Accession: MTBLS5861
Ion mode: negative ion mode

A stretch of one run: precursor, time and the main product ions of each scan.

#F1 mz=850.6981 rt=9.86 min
pk 96.9596 2
pk 568.2820 1
pk 848.9666 1
pk 850.6897 100

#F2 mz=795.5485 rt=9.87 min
pk 96.9596 44
pk 303.2322 23
pk 539.2923 100
pk 540.2935 20

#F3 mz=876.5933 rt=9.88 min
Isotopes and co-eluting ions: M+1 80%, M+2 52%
pk 795.5310 1
pk 876.5806 100

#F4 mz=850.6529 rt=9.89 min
pk 96.9595 100
pk 762.5157 47

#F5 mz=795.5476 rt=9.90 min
pk 96.9594 38
pk 539.2910 100
pk 540.2942 18

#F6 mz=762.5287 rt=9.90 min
pk 140.0116 4
pk 177.1644 3
pk 191.1803 5
pk 196.0377 4
pk 229.1963 9
pk 255.2333 84
pk 256.2365 20
pk 283.2435 76
pk 284.2467 24
pk 285.2503 3
pk 303.2333 9
pk 327.2338 100
pk 328.2368 37
pk 329.2394 5
pk 434.2690 5
pk 452.2794 40
pk 453.2823 11
pk 675.4982 4

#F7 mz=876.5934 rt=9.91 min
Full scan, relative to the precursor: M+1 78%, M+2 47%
pk 876.5917 100
pk 876.6750 3
pk 876.7130 4
pk 876.7439 4
pk 876.7806 2
pk 876.8142 2
pk 876.8493 1
pk 876.9205 1
pk 876.9878 1
pk 877.0576 1

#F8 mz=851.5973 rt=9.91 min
pk 96.9597 100

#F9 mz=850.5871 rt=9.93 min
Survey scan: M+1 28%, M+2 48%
pk 849.5462 2
pk 850.4134 1
pk 850.4982 2
pk 850.5694 100
pk 850.6564 13
pk 850.7552 28
pk 850.9669 2
pk 851.0300 2

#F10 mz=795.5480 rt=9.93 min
pk 96.9597 27
pk 403.2613 20
pk 539.2913 100

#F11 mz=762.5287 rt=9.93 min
pk 140.0113 4
pk 191.1806 5
pk 196.0383 3
pk 229.1963 9
pk 255.2332 81
pk 256.2363 17
pk 283.2435 74
pk 284.2468 20
pk 303.2332 8
pk 327.2335 100
pk 328.2367 34
pk 329.2394 5
pk 419.2566 5
pk 434.2687 4
pk 452.2792 37
pk 453.2824 10
pk 675.4989 12
pk 676.5034 6

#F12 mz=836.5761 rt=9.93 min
pk 152.9954 2
pk 241.0118 6
pk 255.2332 5
pk 283.2434 3
pk 283.2647 6
pk 303.2331 11
pk 327.2340 4
pk 331.2644 3
pk 419.2577 12
pk 420.2606 3
pk 437.2685 2
pk 581.3110 6
pk 582.3147 2
pk 749.5155 8
pk 750.5184 4
pk 751.5242 2
pk 766.5418 37
pk 836.5835 100

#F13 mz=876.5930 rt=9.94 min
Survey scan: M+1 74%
pk 876.5913 100
pk 876.6747 3
pk 876.7127 4
pk 876.7433 3
pk 876.7804 2
pk 876.8139 2
pk 876.8489 1
pk 876.9199 1
pk 876.9884 1

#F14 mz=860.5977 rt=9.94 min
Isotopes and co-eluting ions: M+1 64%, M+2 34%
pk 419.2581 1
pk 775.5308 3
pk 776.5361 1
pk 790.5426 3
pk 860.5969 100

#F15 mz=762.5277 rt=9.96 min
pk 191.1802 4
pk 229.1961 7
pk 255.2330 78
pk 256.2361 15
pk 283.2435 66
pk 284.2469 16
pk 303.2331 7
pk 327.2334 100
pk 328.2367 31
pk 329.2398 5
pk 419.2577 14
pk 420.2617 3
pk 434.2680 4
pk 437.2688 5
pk 452.2792 31
pk 453.2824 8
pk 675.4992 26
pk 676.5030 13

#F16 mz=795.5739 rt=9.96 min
pk 96.9597 1
pk 539.2907 2
pk 540.2972 1
pk 795.5735 100

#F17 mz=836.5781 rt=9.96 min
pk 152.9953 4
pk 241.0119 14
pk 255.2329 8
pk 283.2436 6
pk 283.2645 14
pk 303.2333 14
pk 327.2331 9
pk 331.2655 7
pk 419.2577 25
pk 420.2610 6
pk 437.2682 4
pk 581.3116 14
pk 582.3147 4
pk 749.5150 15
pk 750.5185 8
pk 751.5256 4
pk 766.5418 49
pk 836.5716 100

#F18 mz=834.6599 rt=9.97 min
pk 152.9955 2
pk 241.0119 7
pk 255.2336 2
pk 283.2435 2
pk 283.2649 7
pk 327.2328 3
pk 331.2644 2
pk 391.2259 2
pk 419.2577 14
pk 420.2622 3
pk 437.2695 3
pk 553.2800 2
pk 581.3114 7
pk 747.5014 1
pk 749.5145 9
pk 750.5194 4
pk 751.5248 2
pk 834.6588 100

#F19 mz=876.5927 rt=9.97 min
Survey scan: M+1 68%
pk 876.5913 100
pk 876.7124 3
pk 876.9841 1

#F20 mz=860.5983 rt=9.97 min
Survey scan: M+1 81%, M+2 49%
pk 419.2578 1
pk 775.5307 2
pk 776.5343 1
pk 790.5431 1
pk 860.6008 100

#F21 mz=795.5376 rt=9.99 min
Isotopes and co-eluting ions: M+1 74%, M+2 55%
pk 539.2911 1
pk 795.5445 100

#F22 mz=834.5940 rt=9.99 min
pk 96.9602 3
pk 152.9957 4
pk 241.0118 11
pk 255.2331 4
pk 283.2437 3
pk 283.2649 12
pk 327.2335 5
pk 331.2650 3
pk 419.2577 23
pk 420.2613 4
pk 437.2694 4
pk 553.2795 3
pk 581.3113 14
pk 747.5010 2
pk 749.5145 15
pk 750.5188 6
pk 751.5276 2
pk 834.5956 100

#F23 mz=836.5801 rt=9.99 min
pk 152.9955 5
pk 241.0116 14
pk 255.2331 7
pk 283.2434 5
pk 283.2648 12
pk 303.2333 7
pk 327.2331 9
pk 331.2649 6
pk 419.2579 22
pk 420.2614 6
pk 437.2682 4
pk 553.2796 4
pk 581.3112 13
pk 582.3144 4
pk 749.5150 11
pk 750.5185 6
pk 766.5425 27
pk 836.5716 100

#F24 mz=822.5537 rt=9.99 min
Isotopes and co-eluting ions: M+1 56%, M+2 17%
pk 96.9596 1
pk 539.2903 1
pk 822.5521 100

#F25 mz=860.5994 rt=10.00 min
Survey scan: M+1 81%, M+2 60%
pk 419.2584 1
pk 775.5320 2
pk 776.5352 1
pk 790.5420 1
pk 860.6068 100

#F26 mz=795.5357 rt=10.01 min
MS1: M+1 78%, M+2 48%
pk 539.2918 1
pk 795.5340 100

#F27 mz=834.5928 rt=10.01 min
pk 152.9954 3
pk 223.0013 2
pk 241.0122 8
pk 255.2327 3
pk 283.2430 2
pk 283.2644 8
pk 327.2333 3
pk 331.2649 2
pk 419.2576 16
pk 420.2604 2
pk 437.2689 3
pk 553.2766 2
pk 581.3113 9
pk 747.4990 2
pk 749.5146 9
pk 750.5196 4
pk 751.5292 3
pk 834.5961 100

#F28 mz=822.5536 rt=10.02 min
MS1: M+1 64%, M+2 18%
pk 96.9594 1
pk 539.2917 1
pk 822.5525 100

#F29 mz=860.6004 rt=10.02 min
pk 96.9598 1
pk 241.0110 1
pk 283.2647 1
pk 419.2574 2
pk 581.3099 1
pk 775.5324 2
pk 776.5352 1
pk 790.5431 1
pk 860.6070 100

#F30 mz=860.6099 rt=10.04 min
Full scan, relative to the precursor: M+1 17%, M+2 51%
pk 96.9592 1
pk 241.0112 1
pk 283.2655 1
pk 419.2578 2
pk 581.3107 1
pk 775.5316 2
pk 776.5356 1
pk 790.5442 1
pk 860.6072 100

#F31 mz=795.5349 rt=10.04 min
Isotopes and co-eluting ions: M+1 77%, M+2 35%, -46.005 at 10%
pk 795.5330 100
pk 795.6489 3
pk 795.8460 1
pk 795.9106 1

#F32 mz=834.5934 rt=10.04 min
pk 96.9598 2
pk 152.9955 2
pk 241.0120 8
pk 255.2333 3
pk 283.2642 8
pk 327.2331 2
pk 331.2647 2
pk 391.2257 2
pk 419.2579 16
pk 420.2608 2
pk 437.2687 3
pk 553.2808 2
pk 581.3116 8
pk 747.4989 2
pk 749.5150 7
pk 750.5185 3
pk 751.5307 7
pk 834.5960 100

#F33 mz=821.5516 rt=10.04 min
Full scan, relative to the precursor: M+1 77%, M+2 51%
pk 539.2909 1
pk 821.5505 100

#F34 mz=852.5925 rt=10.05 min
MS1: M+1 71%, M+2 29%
pk 851.5778 5
pk 852.4936 1
pk 852.5914 100
pk 852.7113 5
pk 852.9790 1

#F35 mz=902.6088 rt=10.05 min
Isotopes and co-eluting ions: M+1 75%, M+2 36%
pk 902.6074 100
pk 902.7303 4
pk 903.0107 1
pk 903.0669 1

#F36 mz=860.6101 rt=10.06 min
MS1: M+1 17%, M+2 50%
pk 96.9596 1
pk 152.9947 1
pk 223.0014 1
pk 241.0114 4
pk 281.2483 1
pk 283.2640 2
pk 297.0387 1
pk 417.2417 1
pk 419.2579 4
pk 420.2599 1
pk 437.2673 1
pk 579.2972 1
pk 581.3099 3
pk 582.3173 1
pk 775.5320 2
pk 776.5358 1
pk 790.5422 1
pk 860.6143 100

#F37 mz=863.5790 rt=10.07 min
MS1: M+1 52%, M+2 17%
pk 152.9957 1
pk 223.0016 1
pk 241.0122 2
pk 281.2485 2
pk 283.2644 2
pk 303.2336 3
pk 419.2581 2
pk 420.2622 1
pk 581.3117 2
pk 582.3149 1
pk 792.5564 10
pk 793.5606 4
pk 863.5790 100

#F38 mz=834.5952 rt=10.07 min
pk 96.9596 1
pk 152.9956 2
pk 241.0123 5
pk 255.2332 2
pk 283.2644 7
pk 327.2327 2
pk 331.2643 2
pk 419.2577 16
pk 420.2602 2
pk 437.2688 4
pk 467.2574 2
pk 553.2791 2
pk 581.3109 7
pk 747.5008 2
pk 749.5148 4
pk 750.5163 2
pk 751.5308 17
pk 834.5976 100

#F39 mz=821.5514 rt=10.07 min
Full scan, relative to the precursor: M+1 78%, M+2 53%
pk 539.2891 1
pk 821.5502 100

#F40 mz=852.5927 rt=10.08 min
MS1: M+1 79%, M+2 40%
pk 851.5769 8
pk 852.3047 1
pk 852.3798 1
pk 852.4373 1
pk 852.4949 2
pk 852.5800 100
pk 852.7129 15
pk 852.7737 14
pk 852.9833 3
pk 853.0795 2

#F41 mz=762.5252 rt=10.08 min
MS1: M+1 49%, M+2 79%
pk 227.2014 6
pk 255.2329 16
pk 259.2433 10
pk 281.2489 40
pk 282.2522 7
pk 283.2438 5
pk 283.2648 11
pk 303.2333 100
pk 304.2368 20
pk 327.2333 8
pk 419.2570 17
pk 420.2611 5
pk 437.2682 6
pk 478.2948 14
pk 675.4996 31
pk 676.5024 16
pk 677.5042 4
pk 762.5260 39

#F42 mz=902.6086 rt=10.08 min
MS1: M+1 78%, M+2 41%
pk 902.5160 1
pk 902.6073 100
pk 902.7305 4
pk 903.0064 1
pk 903.0768 1

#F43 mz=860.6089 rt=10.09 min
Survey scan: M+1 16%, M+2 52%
pk 241.0115 2
pk 281.2488 1
pk 283.2646 1
pk 419.2577 2
pk 581.3119 2
pk 582.3159 1
pk 775.5303 1
pk 860.6070 100

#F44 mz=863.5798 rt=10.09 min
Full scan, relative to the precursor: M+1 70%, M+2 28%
pk 152.9958 1
pk 223.0013 1
pk 241.0119 5
pk 281.2494 3
pk 283.2647 3
pk 297.0378 1
pk 303.2327 2
pk 417.2429 1
pk 419.2576 4
pk 420.2603 1
pk 579.2958 1
pk 581.3113 4
pk 582.3140 1
pk 599.3216 1
pk 790.5381 1
pk 792.5578 9
pk 793.5612 3
pk 863.5784 100

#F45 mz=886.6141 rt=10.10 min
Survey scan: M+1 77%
pk 241.0117 1
pk 419.2572 1
pk 544.2148 1
pk 581.3102 1
pk 701.5137 1
pk 784.4374 4
pk 785.4405 3
pk 786.4412 1
pk 801.4426 1
pk 802.4426 1
pk 826.4715 1
pk 826.6780 1
pk 827.4763 1
pk 827.6865 1
pk 886.6025 96
pk 886.6216 100

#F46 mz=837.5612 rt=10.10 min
pk 152.9953 2
pk 241.0119 2
pk 255.2329 1
pk 283.2646 4
pk 284.2680 1
pk 331.2647 2
pk 419.2576 8
pk 420.2608 2
pk 437.2678 3
pk 438.2724 1
pk 467.2581 1
pk 581.3092 1
pk 751.5307 16
pk 752.5337 8
pk 753.5373 2
pk 766.5403 1
pk 837.5592 100

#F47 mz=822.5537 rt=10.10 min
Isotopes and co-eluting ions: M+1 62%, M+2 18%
pk 96.9595 1
pk 539.2912 1
pk 822.5519 100

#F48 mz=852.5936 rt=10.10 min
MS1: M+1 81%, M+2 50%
pk 96.9601 100

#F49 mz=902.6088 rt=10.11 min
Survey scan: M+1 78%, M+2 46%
pk 902.6072 100
pk 902.7303 3
pk 903.0091 1

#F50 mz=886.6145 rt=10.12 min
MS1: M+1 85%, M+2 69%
pk 419.2570 16
pk 701.5147 17
pk 784.4389 100
pk 785.4404 66
pk 786.4426 20
pk 801.4412 32
pk 802.4504 15
pk 826.4721 27
pk 826.6790 20
pk 827.4785 14

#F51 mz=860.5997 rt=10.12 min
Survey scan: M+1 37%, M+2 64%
pk 223.0009 1
pk 241.0120 2
pk 281.2491 1
pk 283.2644 1
pk 417.2418 1
pk 419.2577 2
pk 579.2967 1
pk 581.3113 2
pk 582.3155 1
pk 860.5984 100

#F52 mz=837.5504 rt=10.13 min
pk 152.9955 7
pk 241.0118 3
pk 283.2645 22
pk 284.2682 5
pk 331.2644 9
pk 419.2579 45
pk 420.2612 10
pk 437.2684 17
pk 438.2718 3
pk 467.2582 9
pk 468.2609 3
pk 553.2714 2
pk 581.3093 4
pk 751.5305 92
pk 751.6836 3
pk 752.5346 48
pk 753.5368 12
pk 837.5616 100

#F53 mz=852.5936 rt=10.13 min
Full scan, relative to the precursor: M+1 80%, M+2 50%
pk 851.5789 4
pk 852.3890 1
pk 852.4591 1
pk 852.6011 100
pk 852.7128 12
pk 852.7755 7
pk 852.9797 2
pk 853.0445 1

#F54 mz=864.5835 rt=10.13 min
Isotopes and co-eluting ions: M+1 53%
pk 152.9952 1
pk 223.0008 1
pk 241.0117 6
pk 242.0166 1
pk 281.2482 4
pk 283.2642 5
pk 284.2672 1
pk 297.0378 1
pk 303.2339 1
pk 417.2415 1
pk 419.2577 5
pk 420.2612 2
pk 579.2965 1
pk 581.3103 4
pk 582.3162 2
pk 792.5584 6
pk 793.5608 2
pk 864.5717 100

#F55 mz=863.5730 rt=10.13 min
pk 152.9958 1
pk 223.0018 2
pk 241.0118 7
pk 281.2489 4
pk 283.2643 4
pk 284.2682 1
pk 303.2334 1
pk 417.2416 1
pk 419.2577 6
pk 420.2624 2
pk 579.2970 1
pk 581.3104 6
pk 582.3139 2
pk 599.3202 1
pk 792.5563 4
pk 793.5613 2
pk 863.5634 100
pk 863.5783 97

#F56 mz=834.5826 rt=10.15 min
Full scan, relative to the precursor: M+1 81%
pk 152.9957 2
pk 283.2644 4
pk 331.2646 2
pk 419.2576 11
pk 437.2681 3
pk 467.2581 2
pk 581.3101 1
pk 751.5308 31
pk 834.5807 100

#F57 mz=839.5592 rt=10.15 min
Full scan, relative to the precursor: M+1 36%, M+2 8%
pk 152.9952 3
pk 255.2333 2
pk 283.2643 7
pk 284.2683 2
pk 305.2490 2
pk 331.2650 3
pk 419.2576 12
pk 420.2610 4
pk 437.2688 5
pk 438.2728 2
pk 467.2577 3
pk 751.5305 21
pk 752.5338 20
pk 753.5376 6
pk 754.5410 1
pk 768.5574 11
pk 769.5606 4
pk 839.5505 100

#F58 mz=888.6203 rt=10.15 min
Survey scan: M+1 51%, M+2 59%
pk 96.9596 1
pk 784.4382 5
pk 785.4412 4
pk 786.4416 1
pk 801.4401 1
pk 802.4421 1
pk 818.5725 1
pk 826.4705 1
pk 827.4776 1
pk 888.6111 100

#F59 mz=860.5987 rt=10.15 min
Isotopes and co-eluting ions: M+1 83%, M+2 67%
pk 223.0008 1
pk 241.0121 2
pk 281.2487 1
pk 283.2643 1
pk 417.2423 1
pk 419.2579 3
pk 579.2963 1
pk 581.3106 3
pk 582.3148 1
pk 860.5969 100

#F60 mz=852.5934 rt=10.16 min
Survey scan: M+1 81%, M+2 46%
pk 851.5786 3
pk 852.5913 100
pk 852.7112 5
pk 852.9152 1
pk 852.9791 1
pk 853.0804 1

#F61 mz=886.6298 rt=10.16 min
pk 96.9596 13
pk 419.2585 13
pk 784.4378 100
pk 785.4412 48
pk 786.4421 20
pk 801.4418 30
pk 802.4427 12
pk 826.4751 18
pk 826.6825 13

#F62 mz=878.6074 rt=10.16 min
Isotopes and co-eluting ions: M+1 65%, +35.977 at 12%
pk 804.5587 2
pk 805.5597 1
pk 806.5639 1
pk 878.5997 100

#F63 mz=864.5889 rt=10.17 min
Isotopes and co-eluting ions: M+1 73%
pk 152.9954 1
pk 223.0002 1
pk 241.0112 3
pk 255.2323 1
pk 281.2488 2
pk 283.2640 2
pk 284.2681 1
pk 417.2403 1
pk 419.2571 2
pk 420.2601 1
pk 579.2936 1
pk 581.3103 2
pk 582.3145 1
pk 792.5579 3
pk 793.5610 1
pk 794.5671 1
pk 864.5761 100
pk 864.6007 100

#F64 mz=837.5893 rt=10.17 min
pk 152.9954 3
pk 283.2646 8
pk 284.2684 2
pk 331.2649 3
pk 332.2685 1
pk 419.2577 17
pk 420.2613 4
pk 437.2684 7
pk 438.2720 2
pk 467.2581 4
pk 468.2620 1
pk 553.2706 2
pk 581.3054 1
pk 751.5312 38
pk 752.5340 20
pk 753.5383 5
pk 754.5418 1
pk 837.5875 100

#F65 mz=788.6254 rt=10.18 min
pk 152.9956 30
pk 281.2490 36
pk 282.2524 8
pk 283.2650 57
pk 284.2682 18
pk 417.2422 33
pk 418.2454 8
pk 419.2580 86
pk 420.2614 37
pk 437.2686 50
pk 438.2720 15
pk 701.5097 72
pk 701.5234 53
pk 702.5188 100
pk 703.5213 39
pk 704.5239 8
pk 715.5780 12
pk 718.5423 9

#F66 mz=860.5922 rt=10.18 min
pk 241.0117 1
pk 283.2644 1
pk 419.2581 2
pk 581.3118 2
pk 860.5963 100

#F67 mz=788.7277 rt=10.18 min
pk 152.9955 29
pk 281.2487 36
pk 283.2650 59
pk 284.2677 18
pk 417.2421 34
pk 418.2452 8
pk 419.2582 86
pk 420.2611 37
pk 437.2685 50
pk 438.2721 14
pk 701.5100 72
pk 701.5230 55
pk 702.5188 100
pk 703.5214 41
pk 704.5239 8
pk 715.5783 13
pk 718.5422 10
pk 788.7231 8

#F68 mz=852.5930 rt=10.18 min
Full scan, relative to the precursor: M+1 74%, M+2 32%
pk 851.5793 2
pk 852.5909 100
pk 852.7410 2
pk 852.7776 2
pk 852.8116 1
pk 852.8428 1
pk 852.8788 1
pk 852.9189 1

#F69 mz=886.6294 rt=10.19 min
pk 96.9593 24
pk 784.4375 100
pk 785.4410 53
pk 801.4416 25
pk 826.4709 18

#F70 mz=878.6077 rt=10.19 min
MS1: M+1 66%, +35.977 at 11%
pk 804.5586 1
pk 805.5602 1
pk 878.6062 100

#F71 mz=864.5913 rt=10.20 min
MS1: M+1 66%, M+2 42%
pk 241.0117 1
pk 281.2490 1
pk 283.2648 1
pk 419.2574 1
pk 581.3096 1
pk 582.3143 1
pk 792.5589 2
pk 793.5636 1
pk 794.5719 1
pk 864.6001 100

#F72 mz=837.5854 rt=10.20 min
pk 96.9597 2
pk 152.9953 8
pk 283.2643 21
pk 284.2679 4
pk 331.2652 9
pk 419.2575 43
pk 420.2618 9
pk 437.2686 16
pk 438.2731 4
pk 467.2581 9
pk 468.2630 3
pk 553.2701 6
pk 581.3009 4
pk 751.5312 100
pk 751.6629 3
pk 752.5343 52
pk 753.5375 13

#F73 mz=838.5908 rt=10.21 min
pk 152.9954 9
pk 283.2643 26
pk 284.2683 5
pk 331.2648 12
pk 419.2578 46
pk 420.2612 12
pk 437.2683 17
pk 438.2718 5
pk 467.2573 11
pk 553.2708 9
pk 581.3012 7
pk 751.5310 100
pk 752.5344 56
pk 753.5378 17
pk 768.5581 22

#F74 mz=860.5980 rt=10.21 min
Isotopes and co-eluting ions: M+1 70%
pk 241.0126 1
pk 283.2642 1
pk 419.2579 1
pk 581.3108 1
pk 860.5964 100
